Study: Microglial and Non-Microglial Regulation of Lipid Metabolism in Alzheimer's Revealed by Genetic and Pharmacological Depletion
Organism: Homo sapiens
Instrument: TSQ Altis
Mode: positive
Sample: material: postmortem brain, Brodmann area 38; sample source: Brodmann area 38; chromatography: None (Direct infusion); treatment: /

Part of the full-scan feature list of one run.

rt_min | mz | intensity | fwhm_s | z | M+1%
5.66 | 913.6 | 4.6e5 | 23 | - | -
5.66 | 833.9 | 4.5e5 | 11 | - | -
5.66 | 852.4 | 3.7e5 | 31 | - | -
5.66 | 671.3 | 3.3e5 | 33 | - | -
5.66 | 826.5 | 3.2e5 | 22 | - | -
5.66 | 600.9 | 3.1e5 | 6 | - | -
5.66 | 657.3 | 3.0e5 | 57 | - | -
5.66 | 934.2 | 2.7e5 | 29 | - | -
5.66 | 878.4 | 2.7e5 | 32 | - | -
5.68 | 659.5 | 3.4e5 | 19 | - | -
5.68 | 897.6 | 3.3e5 | 7 | - | -
5.68 | 825.8 | 3.0e5 | 26 | - | -
5.68 | 867.7 | 3.0e5 | 36 | - | -
5.68 | 716.1 | 2.9e5 | 21 | - | -
5.68 | 889.0 | 2.6e5 | 26 | - | -
5.69 | 961.7 | 3.4e5 | 35 | - | -
5.69 | 687.1 | 3.1e5 | 58 | - | -
5.69 | 666.1 | 3.1e5 | 18 | - | -
5.69 | 877.5 | 2.7e5 | 22 | - | -
5.69 | 615.2 | 2.7e5 | 26 | - | -
5.70 | 647.5 | 3.4e5 | 7 | - | -
5.70 | 728.5 | 3.3e5 | 35 | - | -
5.70 | 636.3 | 3.3e5 | 6 | - | -
5.70 | 704.1 | 3.2e5 | 13 | - | -
5.70 | 652.5 | 3.1e5 | 15 | - | -
5.70 | 676.5 | 2.8e5 | 6 | - | -
5.72 | 674.8 | 4.6e5 | 26 | - | -
5.72 | 857.6 | 2.7e5 | 34 | - | -
5.73 | 625.3 | 4.2e5 | 31 | - | -
5.73 | 900.6 | 3.5e5 | 42 | - | -
5.73 | 701.7 | 3.2e5 | 304 | - | -
5.73 | 866.3 | 2.6e5 | 25 | - | -
5.74 | 752.6 | 8.4e5 | 42 | - | -
5.74 | 883.6 | 2.9e5 | 57 | - | -
5.74 | 964.8 | 2.7e5 | 6 | - | -
5.74 | 720.5 | 2.7e5 | 42 | - | -
5.74 | 908.7 | 2.7e5 | 10 | - | -
5.76 | 777.5 | 5.1e5 | 8 | - | -
5.76 | 667.3 | 3.1e5 | 41 | - | -
5.76 | 703.4 | 2.7e5 | 10 | - | -
